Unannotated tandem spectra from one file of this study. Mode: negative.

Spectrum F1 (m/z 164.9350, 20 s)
164.935 ... 999

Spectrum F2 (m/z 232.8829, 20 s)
96.960 ... 999

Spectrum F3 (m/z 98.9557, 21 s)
78.959 ... 10; 80.963 ... 28; 81.953 ... 43; 98.956 ... 999

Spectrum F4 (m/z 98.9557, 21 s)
78.959 ... 17; 80.963 ... 47; 81.953 ... 41; 98.956 ... 999

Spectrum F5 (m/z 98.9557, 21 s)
98.956 ... 999; 98.964 ... 176

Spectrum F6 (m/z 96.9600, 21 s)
78.959 ... 211; 79.957 ... 47; 96.960 ... 999

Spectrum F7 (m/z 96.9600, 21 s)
78.959 ... 435; 79.957 ... 44; 96.960 ... 999

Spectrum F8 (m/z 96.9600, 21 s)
78.959 ... 466; 79.957 ... 41; 96.960 ... 999

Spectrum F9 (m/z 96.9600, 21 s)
78.959 ... 102; 79.957 ... 49; 96.960 ... 999

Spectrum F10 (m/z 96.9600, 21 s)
78.959 ... 459; 79.957 ... 36; 96.960 ... 999

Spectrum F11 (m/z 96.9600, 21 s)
78.959 ... 488; 79.957 ... 43; 96.960 ... 999

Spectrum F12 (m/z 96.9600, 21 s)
78.959 ... 455; 79.957 ... 42; 96.960 ... 999

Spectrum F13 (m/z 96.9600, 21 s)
78.959 ... 454; 79.957 ... 40; 96.960 ... 999

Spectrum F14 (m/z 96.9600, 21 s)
78.959 ... 511; 79.957 ... 43; 96.960 ... 999

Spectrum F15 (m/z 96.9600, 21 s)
78.959 ... 496; 79.957 ... 38; 96.960 ... 999

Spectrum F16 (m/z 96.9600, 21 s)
78.959 ... 514; 79.957 ... 41; 96.960 ... 999

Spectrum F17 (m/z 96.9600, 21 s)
78.959 ... 503; 79.957 ... 40; 96.960 ... 999

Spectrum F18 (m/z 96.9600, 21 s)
78.959 ... 481; 79.957 ... 41; 96.960 ... 999

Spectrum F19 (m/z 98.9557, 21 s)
78.959 ... 11; 80.963 ... 28; 81.953 ... 37; 98.956 ... 999

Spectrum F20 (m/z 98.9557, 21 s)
78.959 ... 23; 80.963 ... 65; 81.953 ... 33; 98.956 ... 999

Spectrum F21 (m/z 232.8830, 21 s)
96.960 ... 999

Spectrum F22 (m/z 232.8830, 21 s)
232.883 ... 999

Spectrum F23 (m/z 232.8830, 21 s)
96.960 ... 999

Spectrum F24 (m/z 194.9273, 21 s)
96.960 ... 999

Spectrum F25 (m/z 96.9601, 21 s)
78.959 ... 224; 79.957 ... 47; 96.960 ... 999

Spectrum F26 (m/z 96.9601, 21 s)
78.959 ... 339; 96.960 ... 999

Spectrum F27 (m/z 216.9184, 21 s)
96.960 ... 999

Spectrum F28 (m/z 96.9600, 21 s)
78.959 ... 375; 79.957 ... 44; 96.960 ... 999

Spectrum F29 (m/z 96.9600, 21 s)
78.959 ... 380; 79.957 ... 44; 96.960 ... 999

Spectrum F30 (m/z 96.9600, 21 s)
78.959 ... 381; 79.957 ... 42; 96.960 ... 999

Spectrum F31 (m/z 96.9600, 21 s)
78.959 ... 375; 79.957 ... 40; 96.960 ... 999

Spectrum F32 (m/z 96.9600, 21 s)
78.959 ... 286; 79.957 ... 32; 96.960 ... 999

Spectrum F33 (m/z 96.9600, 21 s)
78.959 ... 387; 79.957 ... 38; 96.960 ... 999

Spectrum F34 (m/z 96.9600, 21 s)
78.959 ... 371; 79.957 ... 39; 96.960 ... 999

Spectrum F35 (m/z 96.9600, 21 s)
78.959 ... 375; 79.957 ... 44; 96.960 ... 999

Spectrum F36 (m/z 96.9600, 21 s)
78.959 ... 366; 79.957 ... 42; 96.960 ... 999

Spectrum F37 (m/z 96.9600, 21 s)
78.959 ... 370; 79.957 ... 43; 96.960 ... 999

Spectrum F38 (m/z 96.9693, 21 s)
78.959 ... 999; 79.957 ... 118

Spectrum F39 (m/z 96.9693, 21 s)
78.959 ... 999; 79.957 ... 121

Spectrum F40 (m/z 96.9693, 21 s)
78.959 ... 999

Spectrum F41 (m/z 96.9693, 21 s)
78.959 ... 999

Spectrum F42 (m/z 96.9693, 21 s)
78.959 ... 999

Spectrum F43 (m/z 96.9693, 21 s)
78.959 ... 999

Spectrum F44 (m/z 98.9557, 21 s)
78.959 ... 16; 80.963 ... 39; 81.953 ... 41; 98.956 ... 999

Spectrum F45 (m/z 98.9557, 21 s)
98.956 ... 999; 98.964 ... 187

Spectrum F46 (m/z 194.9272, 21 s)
96.960 ... 999

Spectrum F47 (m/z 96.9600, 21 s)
78.959 ... 118; 79.957 ... 44; 96.960 ... 999

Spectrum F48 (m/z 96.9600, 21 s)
78.959 ... 244; 79.957 ... 45; 96.960 ... 999

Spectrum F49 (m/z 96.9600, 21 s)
78.959 ... 314; 79.957 ... 46; 96.960 ... 999

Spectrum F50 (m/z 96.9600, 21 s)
78.959 ... 353; 79.957 ... 45; 96.960 ... 999

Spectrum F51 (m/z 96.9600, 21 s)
78.959 ... 349; 79.957 ... 43; 96.960 ... 999

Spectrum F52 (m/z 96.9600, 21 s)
78.959 ... 330; 79.957 ... 44; 96.960 ... 999

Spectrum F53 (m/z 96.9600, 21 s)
78.959 ... 341; 79.957 ... 41; 96.960 ... 999

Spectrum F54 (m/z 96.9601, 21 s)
78.959 ... 52; 79.957 ... 45; 96.960 ... 999

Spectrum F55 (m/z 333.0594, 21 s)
333.059 ... 999

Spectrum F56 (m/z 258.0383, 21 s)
258.038 ... 999

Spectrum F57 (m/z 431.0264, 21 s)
96.960 ... 999; 98.956 ... 47

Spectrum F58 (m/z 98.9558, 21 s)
96.960 ... 999; 96.969 ... 127; 98.956 ... 47

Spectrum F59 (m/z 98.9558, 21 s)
98.956 ... 999; 98.964 ... 179; 99.009 ... 136

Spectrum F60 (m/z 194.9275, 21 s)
96.960 ... 999; 98.956 ... 47; 194.928 ... 148

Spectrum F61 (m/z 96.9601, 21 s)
96.960 ... 999; 96.969 ... 127

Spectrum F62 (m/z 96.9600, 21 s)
78.959 ... 264; 79.957 ... 45; 96.960 ... 999

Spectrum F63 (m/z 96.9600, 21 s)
78.959 ... 108; 79.957 ... 51; 96.960 ... 999

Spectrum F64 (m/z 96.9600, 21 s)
78.959 ... 350; 79.957 ... 47; 96.960 ... 999

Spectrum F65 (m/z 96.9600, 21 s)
78.959 ... 383; 79.957 ... 44; 96.960 ... 999

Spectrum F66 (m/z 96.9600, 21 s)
78.959 ... 378; 79.957 ... 46; 96.960 ... 999

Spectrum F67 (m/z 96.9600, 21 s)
78.959 ... 367; 79.957 ... 43; 96.960 ... 999

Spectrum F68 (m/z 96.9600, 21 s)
78.959 ... 353; 79.957 ... 32; 96.960 ... 999

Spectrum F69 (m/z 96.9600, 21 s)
78.959 ... 351; 79.957 ... 43; 96.960 ... 999

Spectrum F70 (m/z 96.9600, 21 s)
78.959 ... 398; 79.957 ... 43; 96.960 ... 999

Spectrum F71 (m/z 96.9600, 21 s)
78.959 ... 352; 79.957 ... 34; 96.960 ... 999

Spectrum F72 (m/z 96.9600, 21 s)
78.959 ... 388; 79.957 ... 42; 96.960 ... 999

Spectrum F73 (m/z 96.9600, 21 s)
78.959 ... 387; 79.957 ... 40; 96.960 ... 999

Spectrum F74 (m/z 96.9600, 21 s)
78.959 ... 390; 79.957 ... 44; 96.960 ... 999
